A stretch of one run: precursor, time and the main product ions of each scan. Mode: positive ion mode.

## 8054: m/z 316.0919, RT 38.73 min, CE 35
212.1890 / 14%, 260.8524 / 100%, 272.8404 / 40%, 273.7838 / 15%, 275.1915 / 18%, 279.0199 / 22%, 280.1945 / 68%, 287.9734 / 14%, 297.3571 / 42%, 298.2103 / 94%

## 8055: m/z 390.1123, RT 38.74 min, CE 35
164.1223 / 14%, 265.1082 / 13%, 308.0314 / 100%, 344.2230 / 18%, 349.2239 / 26%, 354.2368 / 14%, 371.2331 / 27%, 372.2921 / 64%, 375.0362 / 19%, 375.9537 / 18%

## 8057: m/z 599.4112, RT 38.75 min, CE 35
207.1023 / 5%, 221.1655 / 14%, 281.1157 / 6%, 299.3515 / 5%, 441.3606 / 5%, 489.3766 / 5%, 493.1609 / 4%, 507.4271 / 100%, 563.3965 / 6%, 581.4020 / 29%

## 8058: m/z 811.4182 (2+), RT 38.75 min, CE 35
666.4875 / 8%, 680.0924 / 43%, 681.0467 / 9%, 722.6362 / 13%, 736.5676 / 100%, 737.5001 / 20%, 788.1019 / 18%, 793.1628 / 9%, 1164.5483 / 15%, 1165.4913 / 11%

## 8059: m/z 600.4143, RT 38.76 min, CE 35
221.1764 / 18%, 233.1450 / 5%, 281.1628 / 7%, 377.3080 / 6%, 441.2299 / 11%, 507.3582 / 100%, 508.3436 / 28%, 563.3726 / 8%, 581.3389 / 47%, 582.3710 / 20%

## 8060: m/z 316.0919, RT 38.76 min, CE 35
242.2596 / 18%, 249.8327 / 16%, 261.0911 / 63%, 269.3234 / 33%, 275.3091 / 24%, 279.2485 / 15%, 280.3344 / 49%, 297.2601 / 23%, 298.1928 / 100%, 308.0142 / 14%

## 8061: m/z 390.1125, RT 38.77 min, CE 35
163.9631 / 34%, 266.1058 / 27%, 297.9545 / 30%, 308.0232 / 87%, 321.9160 / 45%, 367.2450 / 91%, 367.8751 / 35%, 372.2622 / 100%, 373.2792 / 30%, 380.9028 / 32%

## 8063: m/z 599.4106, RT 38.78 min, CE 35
207.1845 / 5%, 221.1380 / 13%, 281.1999 / 7%, 299.2524 / 4%, 391.1819 / 5%, 441.1971 / 6%, 489.4346 / 6%, 507.4007 / 100%, 563.4832 / 5%, 581.4125 / 30%

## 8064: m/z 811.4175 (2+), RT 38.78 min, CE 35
680.0246 / 53%, 680.9845 / 9%, 722.6466 / 12%, 736.5710 / 100%, 737.4927 / 18%, 788.1180 / 19%, 801.6827 / 6%, 1065.5204 / 8%, 1164.5464 / 18%, 1165.5675 / 10%

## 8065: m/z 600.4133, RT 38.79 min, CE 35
209.2079 / 6%, 221.2189 / 18%, 281.2163 / 7%, 377.3339 / 7%, 441.3080 / 8%, 507.3035 / 100%, 508.2910 / 29%, 563.3910 / 11%, 581.3662 / 53%, 582.3378 / 21%

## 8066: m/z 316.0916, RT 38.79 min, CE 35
242.2821 / 20%, 260.8857 / 69%, 264.1590 / 21%, 268.1130 / 34%, 269.2344 / 47%, 273.0475 / 56%, 278.9155 / 18%, 298.3521 / 100%, 300.3011 / 22%, 301.1549 / 54%

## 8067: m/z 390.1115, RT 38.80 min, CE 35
164.0641 / 23%, 165.1062 / 23%, 298.2622 / 37%, 308.1085 / 100%, 321.8710 / 42%, 362.1373 / 31%, 367.6924 / 83%, 372.3429 / 41%, 375.1256 / 22%, 380.8527 / 25%

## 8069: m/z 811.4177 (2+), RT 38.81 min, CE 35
666.0368 / 11%, 680.0731 / 50%, 680.9815 / 9%, 723.0176 / 9%, 736.5730 / 100%, 737.4896 / 19%, 788.0735 / 19%, 793.6204 / 10%, 1164.5698 / 16%, 1165.5919 / 9%

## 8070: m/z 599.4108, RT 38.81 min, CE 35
221.1927 / 15%, 281.3042 / 6%, 364.2566 / 5%, 441.2932 / 4%, 493.3542 / 5%, 507.3306 / 100%, 563.3725 / 8%, 581.3735 / 28%

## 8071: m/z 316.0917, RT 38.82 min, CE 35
212.2660 / 15%, 242.2975 / 25%, 260.9964 / 71%, 273.0960 / 22%, 279.0942 / 34%, 280.2584 / 27%, 287.1489 / 15%, 297.3119 / 32%, 298.1911 / 100%, 301.1567 / 15%

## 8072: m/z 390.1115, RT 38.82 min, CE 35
282.1465 / 19%, 297.1270 / 17%, 297.9489 / 46%, 308.0571 / 84%, 322.1016 / 13%, 349.0619 / 25%, 367.4223 / 100%, 371.1649 / 25%, 372.1471 / 63%, 374.8556 / 17%

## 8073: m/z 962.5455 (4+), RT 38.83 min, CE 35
846.3672 / 32%, 879.3276 / 52%, 879.9954 / 18%, 917.1035 / 47%, 1003.8474 / 25%, 1037.5706 / 26%, 1085.9904 / 18%, 1091.5198 / 37%, 1092.1729 / 100%, 1125.0552 / 74%

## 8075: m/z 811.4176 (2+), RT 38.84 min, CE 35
680.0573 / 50%, 681.0547 / 14%, 722.7097 / 11%, 736.6089 / 100%, 737.5085 / 25%, 787.8356 / 10%, 788.5879 / 12%, 793.4975 / 8%, 1164.5599 / 15%, 1165.5635 / 12%

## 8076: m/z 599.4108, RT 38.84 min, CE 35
221.1692 / 14%, 233.2491 / 6%, 281.2100 / 9%, 364.2285 / 4%, 377.2847 / 5%, 441.2354 / 7%, 489.3966 / 6%, 507.2888 / 100%, 563.3609 / 6%, 581.4557 / 40%

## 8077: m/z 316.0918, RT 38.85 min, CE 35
177.2249 / 66%, 261.0800 / 72%, 269.1319 / 65%, 271.3053 / 61%, 273.2657 / 32%, 279.2017 / 31%, 297.2562 / 54%, 298.3356 / 100%, 300.2227 / 30%, 301.2862 / 67%

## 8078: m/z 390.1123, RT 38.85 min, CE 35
164.0971 / 14%, 165.1229 / 12%, 308.0990 / 47%, 344.2570 / 15%, 346.0799 / 12%, 360.9793 / 11%, 367.6790 / 100%, 371.2282 / 25%, 372.1815 / 29%, 374.9582 / 16%

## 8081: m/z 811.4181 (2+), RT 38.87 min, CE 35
666.1309 / 12%, 680.1025 / 50%, 681.0201 / 7%, 722.4865 / 8%, 736.5797 / 100%, 737.5650 / 17%, 788.1384 / 17%, 1065.5292 / 8%, 1164.5439 / 16%, 1165.5955 / 9%

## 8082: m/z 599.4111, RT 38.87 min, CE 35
221.1661 / 18%, 281.3115 / 4%, 299.2013 / 4%, 377.3274 / 7%, 391.3890 / 4%, 441.2743 / 6%, 489.4922 / 6%, 507.4345 / 100%, 563.4760 / 7%, 581.4125 / 35%

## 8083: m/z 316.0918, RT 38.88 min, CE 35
261.0229 / 65%, 271.0835 / 23%, 273.1513 / 35%, 274.1826 / 22%, 280.1281 / 19%, 288.1763 / 23%, 297.3217 / 50%, 298.2856 / 100%, 301.0015 / 52%, 307.3214 / 18%

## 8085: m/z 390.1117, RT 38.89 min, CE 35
308.0180 / 100%, 322.0338 / 22%, 335.1204 / 20%, 343.4255 / 10%, 360.0309 / 12%, 367.4114 / 26%, 371.0740 / 11%, 372.2589 / 15%, 374.8684 / 15%, 376.0826 / 20%

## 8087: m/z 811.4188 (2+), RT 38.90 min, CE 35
666.0729 / 12%, 680.1130 / 44%, 681.0719 / 8%, 722.6552 / 13%, 736.5613 / 100%, 737.4720 / 20%, 787.8480 / 10%, 788.5828 / 11%, 1164.5562 / 14%, 1165.5608 / 10%

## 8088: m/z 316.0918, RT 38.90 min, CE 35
191.0306 / 15%, 261.0152 / 60%, 269.1954 / 26%, 269.9899 / 17%, 278.8069 / 14%, 288.0498 / 26%, 297.3191 / 32%, 298.2831 / 100%, 301.1903 / 46%, 302.1892 / 23%

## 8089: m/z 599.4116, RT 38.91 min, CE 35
209.2278 / 5%, 221.1827 / 14%, 237.2147 / 4%, 281.2225 / 8%, 377.3118 / 4%, 441.2402 / 7%, 489.3683 / 7%, 507.3135 / 100%, 563.3900 / 5%, 581.3025 / 28%

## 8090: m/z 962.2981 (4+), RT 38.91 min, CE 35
473.0953 / 13%, 572.0490 / 14%, 846.2618 / 16%, 879.4294 / 42%, 916.9859 / 28%, 1003.8654 / 28%, 1037.4651 / 23%, 1091.8942 / 100%, 1096.2334 / 12%, 1124.8477 / 70%

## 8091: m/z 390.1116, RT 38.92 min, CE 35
307.9904 / 100%, 321.8749 / 26%, 344.2892 / 18%, 349.0603 / 30%, 353.0416 / 12%, 371.2515 / 23%, 372.2687 / 25%, 374.9250 / 20%, 375.8748 / 21%, 378.6659 / 13%

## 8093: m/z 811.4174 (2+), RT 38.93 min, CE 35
666.0923 / 14%, 680.0754 / 55%, 680.9845 / 10%, 723.0404 / 9%, 736.5786 / 100%, 737.4817 / 19%, 788.1155 / 18%, 1065.3816 / 9%, 1164.5181 / 18%, 1165.5410 / 9%

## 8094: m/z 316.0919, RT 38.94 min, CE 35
241.0039 / 11%, 261.0119 / 74%, 271.2522 / 14%, 272.7311 / 13%, 278.9551 / 15%, 280.1348 / 22%, 287.7680 / 20%, 298.1941 / 100%, 299.9337 / 21%, 301.0019 / 41%

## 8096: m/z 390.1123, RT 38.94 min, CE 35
164.8691 / 20%, 214.8997 / 13%, 307.9828 / 100%, 334.1099 / 15%, 344.1153 / 20%, 358.3310 / 17%, 371.3777 / 18%, 372.3241 / 53%, 376.0563 / 17%, 385.2591 / 12%

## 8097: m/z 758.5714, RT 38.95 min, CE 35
429.0253 / 15%, 441.9359 / 16%, 442.9673 / 16%, 444.0486 / 21%, 502.4031 / 25%, 516.2411 / 50%, 517.3895 / 69%, 518.1788 / 100%, 559.3454 / 10%, 739.9747 / 33%

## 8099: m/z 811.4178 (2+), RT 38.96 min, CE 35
666.0692 / 12%, 680.1078 / 47%, 681.0071 / 10%, 722.6154 / 13%, 736.5876 / 100%, 737.4662 / 19%, 787.8328 / 10%, 788.6279 / 11%, 1164.5415 / 15%, 1165.4727 / 10%

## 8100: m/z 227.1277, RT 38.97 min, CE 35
151.1312 / 6%, 152.1216 / 5%, 156.1278 / 100%, 168.9803 / 6%, 170.0307 / 45%

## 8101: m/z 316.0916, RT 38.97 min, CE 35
211.9453 / 25%, 261.0400 / 33%, 273.0197 / 70%, 279.0775 / 23%, 280.2204 / 46%, 289.2440 / 21%, 297.7189 / 100%, 298.3452 / 90%, 300.3414 / 39%, 301.1791 / 25%

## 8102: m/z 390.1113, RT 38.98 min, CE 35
164.1921 / 20%, 165.0521 / 22%, 294.8690 / 19%, 308.0727 / 100%, 334.1451 / 19%, 349.1522 / 40%, 367.7654 / 35%, 372.3788 / 45%, 374.9016 / 27%, 376.0127 / 30%

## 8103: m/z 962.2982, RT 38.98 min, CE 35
360.0703 / 13%, 473.0865 / 25%, 572.0720 / 28%, 746.1035 / 9%, 817.3157 / 23%, 834.5015 / 8%, 836.0275 / 16%, 846.3962 / 22%, 879.3789 / 100%, 917.1010 / 67%

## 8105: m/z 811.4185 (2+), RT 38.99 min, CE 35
666.1027 / 12%, 679.8091 / 27%, 680.5152 / 29%, 722.6014 / 11%, 736.5820 / 100%, 737.5423 / 13%, 788.1266 / 19%, 793.1716 / 7%, 1164.5095 / 17%, 1165.5459 / 9%

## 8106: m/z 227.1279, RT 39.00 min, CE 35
155.9861 / 100%, 169.0650 / 5%, 170.0672 / 42%

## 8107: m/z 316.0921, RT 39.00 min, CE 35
249.9738 / 26%, 261.0696 / 63%, 272.8337 / 27%, 273.7104 / 19%, 279.1511 / 60%, 280.0254 / 23%, 283.3075 / 17%, 287.9999 / 18%, 298.1960 / 100%, 301.1642 / 34%

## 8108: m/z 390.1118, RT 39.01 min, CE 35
164.0161 / 19%, 308.0142 / 100%, 330.3885 / 19%, 347.1582 / 18%, 367.3404 / 23%, 368.2502 / 20%, 371.3670 / 25%, 372.3994 / 45%, 375.1471 / 20%, 375.9698 / 20%

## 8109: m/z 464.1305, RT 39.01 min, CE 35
195.0347 / 47%, 209.1519 / 40%, 266.1205 / 30%, 335.2240 / 24%, 349.0169 / 71%, 350.3719 / 31%, 417.5045 / 36%, 436.1855 / 31%, 445.8015 / 100%, 449.1846 / 58%

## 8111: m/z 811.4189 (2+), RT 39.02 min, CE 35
680.1138 / 48%, 680.9876 / 10%, 736.5853 / 100%, 737.4316 / 18%, 787.7790 / 10%, 788.5218 / 10%, 793.2496 / 8%, 1065.4229 / 8%, 1164.5375 / 15%, 1165.5699 / 9%

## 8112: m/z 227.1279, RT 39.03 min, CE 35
151.1223 / 6%, 152.1137 / 4%, 156.0263 / 100%, 169.1023 / 7%, 170.0916 / 31%

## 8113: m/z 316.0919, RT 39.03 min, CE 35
261.0481 / 54%, 268.7406 / 16%, 270.1979 / 29%, 273.3054 / 30%, 274.3386 / 34%, 279.9702 / 32%, 280.8782 / 15%, 287.7501 / 29%, 293.9050 / 17%, 298.3599 / 100%

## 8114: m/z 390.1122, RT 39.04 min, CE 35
164.1488 / 49%, 165.1189 / 23%, 184.1813 / 29%, 307.9664 / 100%, 354.4036 / 23%, 368.9052 / 16%, 371.3572 / 34%, 372.3298 / 51%, 375.8843 / 62%, 380.4181 / 16%

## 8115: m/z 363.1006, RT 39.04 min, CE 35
282.0429 / 24%, 288.9604 / 37%, 307.2283 / 23%, 317.1745 / 32%, 321.1324 / 44%, 322.1490 / 23%, 344.1455 / 40%, 345.1728 / 100%, 348.9992 / 25%, 355.0163 / 26%

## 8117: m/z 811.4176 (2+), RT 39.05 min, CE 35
665.8439 / 8%, 666.5467 / 9%, 680.1032 / 45%, 722.3510 / 9%, 736.5628 / 100%, 737.5068 / 19%, 787.9084 / 10%, 788.5682 / 11%, 1164.5917 / 16%, 1165.5994 / 9%

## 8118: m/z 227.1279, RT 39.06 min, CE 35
151.0859 / 6%, 156.0844 / 100%, 169.0621 / 7%, 170.0865 / 40%

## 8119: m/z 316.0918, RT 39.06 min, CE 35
261.1235 / 75%, 273.1134 / 58%, 274.3421 / 37%, 287.8003 / 45%, 288.9841 / 34%, 292.7012 / 46%, 296.9691 / 40%, 298.3028 / 100%, 299.0460 / 31%, 301.0290 / 31%

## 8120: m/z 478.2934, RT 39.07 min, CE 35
337.2818 / 100%

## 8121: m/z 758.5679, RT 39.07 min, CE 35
427.0687 / 31%, 429.2114 / 26%, 442.0759 / 31%, 444.0269 / 31%, 506.1110 / 31%, 516.0162 / 37%, 517.0698 / 32%, 518.0654 / 100%, 697.3320 / 32%, 739.9701 / 96%

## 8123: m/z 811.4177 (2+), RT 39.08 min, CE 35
666.6081 / 10%, 680.1001 / 47%, 681.0750 / 11%, 722.6653 / 12%, 736.6273 / 100%, 737.5148 / 21%, 788.1506 / 19%, 793.6320 / 10%, 1164.5994 / 15%, 1165.4856 / 10%

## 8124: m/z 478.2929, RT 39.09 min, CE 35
337.2463 / 100%

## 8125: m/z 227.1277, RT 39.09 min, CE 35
156.1495 / 100%, 169.0563 / 6%, 170.1421 / 36%, 179.2270 / 4%

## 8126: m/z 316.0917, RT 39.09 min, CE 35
133.1113 / 9%, 185.2118 / 11%, 204.1919 / 11%, 241.2013 / 12%, 261.0709 / 100%, 273.1711 / 49%, 280.3200 / 20%, 288.0652 / 20%, 293.2163 / 16%, 298.1875 / 40%

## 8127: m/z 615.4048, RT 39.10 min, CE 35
221.1075 / 12%, 287.1818 / 6%, 417.2646 / 5%, 505.3300 / 11%, 509.3677 / 6%, 523.3047 / 100%, 557.4361 / 6%, 579.4355 / 7%, 596.7361 / 7%, 597.4130 / 48%

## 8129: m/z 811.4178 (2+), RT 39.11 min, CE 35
666.5117 / 13%, 680.0521 / 69%, 681.0590 / 17%, 722.5953 / 16%, 736.3163 / 98%, 737.0298 / 100%, 788.1495 / 36%, 1065.4825 / 13%, 1164.5686 / 29%, 1165.5383 / 15%

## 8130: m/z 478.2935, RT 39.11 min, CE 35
337.2488 / 100%

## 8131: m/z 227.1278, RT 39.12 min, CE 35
150.9669 / 4%, 156.0538 / 100%, 169.0835 / 8%, 170.0813 / 38%

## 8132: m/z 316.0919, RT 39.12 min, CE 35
249.9763 / 20%, 261.0325 / 64%, 272.9501 / 60%, 274.1175 / 37%, 275.1347 / 35%, 279.0470 / 16%, 288.3090 / 45%, 292.8543 / 18%, 294.9375 / 19%, 298.3047 / 100%

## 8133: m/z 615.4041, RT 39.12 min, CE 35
209.1950 / 5%, 221.2043 / 11%, 389.3359 / 6%, 505.3786 / 9%, 509.4493 / 6%, 523.4399 / 100%, 541.3088 / 6%, 557.4236 / 6%, 579.4815 / 10%, 597.3046 / 55%

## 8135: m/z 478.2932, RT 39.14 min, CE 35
337.2889 / 100%

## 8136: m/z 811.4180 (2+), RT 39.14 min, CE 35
666.0488 / 19%, 679.8391 / 44%, 680.5095 / 48%, 722.6034 / 19%, 736.3456 / 100%, 737.0620 / 83%, 788.1392 / 27%, 1065.5056 / 12%, 1164.5470 / 24%, 1165.5575 / 15%

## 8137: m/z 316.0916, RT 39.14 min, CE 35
250.1230 / 28%, 261.1183 / 51%, 273.0720 / 38%, 279.1245 / 22%, 280.1313 / 56%, 283.2704 / 15%, 286.0558 / 21%, 288.1825 / 27%, 297.3186 / 51%, 298.2906 / 100%

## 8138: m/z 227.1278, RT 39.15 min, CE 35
151.1716 / 5%, 156.0830 / 100%, 156.9601 / 4%, 169.1254 / 8%, 170.1032 / 37%

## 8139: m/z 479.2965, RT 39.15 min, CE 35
338.3472 / 100%, 461.2089 / 4%

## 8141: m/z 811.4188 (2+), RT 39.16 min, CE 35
666.0720 / 13%, 680.0843 / 53%, 722.4537 / 8%, 736.5663 / 100%, 737.4835 / 20%, 787.8472 / 12%, 788.5544 / 10%, 793.4559 / 8%, 1164.5662 / 18%, 1165.5228 / 10%

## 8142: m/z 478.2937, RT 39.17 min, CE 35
337.2430 / 100%

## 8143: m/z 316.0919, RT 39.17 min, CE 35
134.0005 / 26%, 259.2979 / 30%, 261.0129 / 83%, 273.0386 / 76%, 274.2766 / 37%, 275.1471 / 24%, 280.2816 / 40%, 288.2054 / 44%, 298.3487 / 100%, 306.2471 / 24%

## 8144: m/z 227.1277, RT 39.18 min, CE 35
151.1384 / 6%, 152.0880 / 5%, 155.9922 / 100%, 169.0786 / 6%, 170.1572 / 40%

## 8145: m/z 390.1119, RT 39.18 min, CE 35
137.1765 / 15%, 164.9915 / 22%, 307.9880 / 100%, 321.9469 / 24%, 349.0162 / 31%, 361.2688 / 19%, 371.4337 / 36%, 372.3764 / 46%, 375.4262 / 19%, 376.2345 / 49%

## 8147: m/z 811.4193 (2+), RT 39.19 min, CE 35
666.5649 / 8%, 680.0882 / 51%, 681.0374 / 10%, 722.6210 / 11%, 736.5967 / 100%, 737.4980 / 22%, 787.7943 / 9%, 788.5889 / 11%, 1164.5499 / 16%, 1165.5825 / 10%

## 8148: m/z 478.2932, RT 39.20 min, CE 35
337.2960 / 100%

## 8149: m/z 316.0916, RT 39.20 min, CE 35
189.2019 / 13%, 191.0359 / 11%, 261.0833 / 83%, 273.0168 / 20%, 288.2697 / 23%, 293.1097 / 16%, 297.3289 / 50%, 298.2606 / 100%, 302.0883 / 16%, 307.0607 / 18%

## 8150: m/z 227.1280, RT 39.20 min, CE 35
151.1182 / 6%, 156.0815 / 100%, 169.0849 / 6%, 170.0574 / 30%

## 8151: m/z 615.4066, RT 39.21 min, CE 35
221.2350 / 14%, 363.2471 / 6%, 389.2443 / 6%, 505.4470 / 10%, 509.2888 / 6%, 523.3423 / 100%, 557.4475 / 8%, 579.2885 / 10%, 596.6183 / 7%, 597.3847 / 41%

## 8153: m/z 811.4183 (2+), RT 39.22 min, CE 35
665.9048 / 9%, 680.0601 / 45%, 680.9741 / 12%, 723.0308 / 9%, 736.6067 / 100%, 737.5184 / 24%, 788.1302 / 21%, 793.2586 / 10%, 1164.5081 / 17%, 1165.5465 / 11%

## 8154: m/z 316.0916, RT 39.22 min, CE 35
175.1880 / 21%, 261.0229 / 100%, 272.9436 / 44%, 279.1556 / 36%, 280.0128 / 34%, 283.2792 / 30%, 288.2233 / 35%, 295.1693 / 24%, 297.9971 / 83%, 306.8551 / 30%

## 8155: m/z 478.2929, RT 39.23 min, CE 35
337.2589 / 100%

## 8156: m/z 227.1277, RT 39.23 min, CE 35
151.1112 / 5%, 156.0078 / 100%, 170.1131 / 40%

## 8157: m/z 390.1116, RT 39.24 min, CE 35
165.1686 / 20%, 308.0583 / 100%, 321.9998 / 29%, 343.9897 / 28%, 346.1368 / 23%, 349.2509 / 34%, 358.4264 / 20%, 371.4132 / 40%, 372.1555 / 24%, 380.7043 / 44%

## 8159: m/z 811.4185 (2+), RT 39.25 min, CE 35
680.0848 / 51%, 681.0815 / 9%, 722.5723 / 12%, 736.6040 / 100%, 737.4913 / 19%, 787.8782 / 10%, 788.4870 / 8%, 1065.5574 / 8%, 1164.5659 / 16%, 1165.6044 / 9%

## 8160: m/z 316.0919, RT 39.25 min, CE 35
258.0794 / 26%, 260.8715 / 36%, 272.3408 / 32%, 273.2583 / 30%, 279.0594 / 22%, 280.1421 / 52%, 288.2614 / 16%, 293.1016 / 21%, 297.1761 / 54%, 298.1458 / 100%

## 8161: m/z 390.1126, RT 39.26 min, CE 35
165.0781 / 18%, 184.0949 / 14%, 308.0515 / 100%, 321.9400 / 15%, 334.0908 / 31%, 345.9368 / 29%, 348.7860 / 22%, 372.2782 / 36%, 375.0894 / 21%, 376.0052 / 32%

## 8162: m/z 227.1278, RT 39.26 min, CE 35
151.0860 / 5%, 156.1032 / 100%, 170.1541 / 46%

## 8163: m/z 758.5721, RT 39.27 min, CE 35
427.0106 / 20%, 441.9210 / 26%, 442.9361 / 23%, 443.9880 / 44%, 502.2139 / 21%, 516.1461 / 52%, 516.9622 / 26%, 517.9388 / 100%, 559.3004 / 25%, 740.1121 / 56%

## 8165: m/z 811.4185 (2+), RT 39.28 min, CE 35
666.1011 / 11%, 680.0882 / 46%, 681.0312 / 9%, 722.4575 / 7%, 736.6199 / 100%, 737.5176 / 13%, 788.1173 / 17%, 801.7444 / 8%, 1164.5391 / 17%, 1165.5491 / 10%

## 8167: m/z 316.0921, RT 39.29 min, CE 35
261.0289 / 100%, 273.0414 / 40%, 274.2935 / 26%, 286.0368 / 30%, 287.2306 / 22%, 288.1164 / 33%, 296.0871 / 21%, 298.2591 / 89%, 301.1088 / 13%, 306.7206 / 36%

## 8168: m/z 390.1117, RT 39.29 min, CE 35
165.2074 / 29%, 308.0562 / 100%, 322.0885 / 31%, 334.2175 / 17%, 348.3401 / 16%, 366.8253 / 15%, 371.1291 / 63%, 372.1836 / 85%, 374.9196 / 39%, 380.7719 / 34%

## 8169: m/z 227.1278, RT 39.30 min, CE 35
156.0659 / 100%, 169.0632 / 8%, 170.1374 / 38%, 211.0229 / 4%

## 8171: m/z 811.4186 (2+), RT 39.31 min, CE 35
666.5372 / 7%, 680.1140 / 50%, 681.0920 / 8%, 722.6574 / 11%, 736.5836 / 100%, 737.4691 / 19%, 788.1498 / 19%, 1065.4679 / 6%, 1164.5243 / 15%, 1165.5469 / 10%

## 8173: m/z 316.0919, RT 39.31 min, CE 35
221.1909 / 17%, 258.2537 / 14%, 261.0258 / 100%, 273.0498 / 24%, 274.9076 / 23%, 283.1943 / 15%, 297.2720 / 32%, 298.2834 / 51%, 300.9214 / 19%, 307.0970 / 14%

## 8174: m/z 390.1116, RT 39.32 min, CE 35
164.1235 / 25%, 165.1422 / 22%, 308.1278 / 100%, 321.8549 / 38%, 338.1385 / 20%, 361.9253 / 22%, 371.2164 / 48%, 372.2950 / 67%, 374.9848 / 30%, 376.1056 / 26%

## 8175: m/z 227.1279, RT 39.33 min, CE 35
151.0773 / 4%, 156.0544 / 100%, 169.0921 / 7%, 170.1214 / 45%, 211.0908 / 6%

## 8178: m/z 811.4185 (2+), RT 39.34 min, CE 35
665.8755 / 9%, 680.1051 / 51%, 681.0012 / 10%, 722.6673 / 13%, 736.6209 / 100%, 737.5698 / 15%, 787.8726 / 10%, 788.6021 / 9%, 1164.6342 / 15%, 1165.5630 / 10%

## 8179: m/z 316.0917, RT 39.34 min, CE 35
244.2573 / 29%, 251.8055 / 38%, 261.0555 / 100%, 261.8919 / 20%, 273.0262 / 58%, 279.2629 / 17%, 280.2220 / 18%, 286.9540 / 20%, 288.1864 / 28%, 297.8324 / 80%

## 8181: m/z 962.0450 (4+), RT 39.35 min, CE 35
472.9973 / 15%, 817.2436 / 17%, 846.2687 / 22%, 879.3102 / 52%, 917.0806 / 32%, 1003.9183 / 27%, 1037.4875 / 31%, 1091.8646 / 100%, 1124.9421 / 74%, 1209.2903 / 16%

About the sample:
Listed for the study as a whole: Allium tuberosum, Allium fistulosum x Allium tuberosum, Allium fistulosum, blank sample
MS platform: LTQ-FT (Thermo Fisher Scientific)
Sample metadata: organism: Allium fistulosum x Allium tuberosum; tissue: leaf; cultivar: Nakamidori
Title: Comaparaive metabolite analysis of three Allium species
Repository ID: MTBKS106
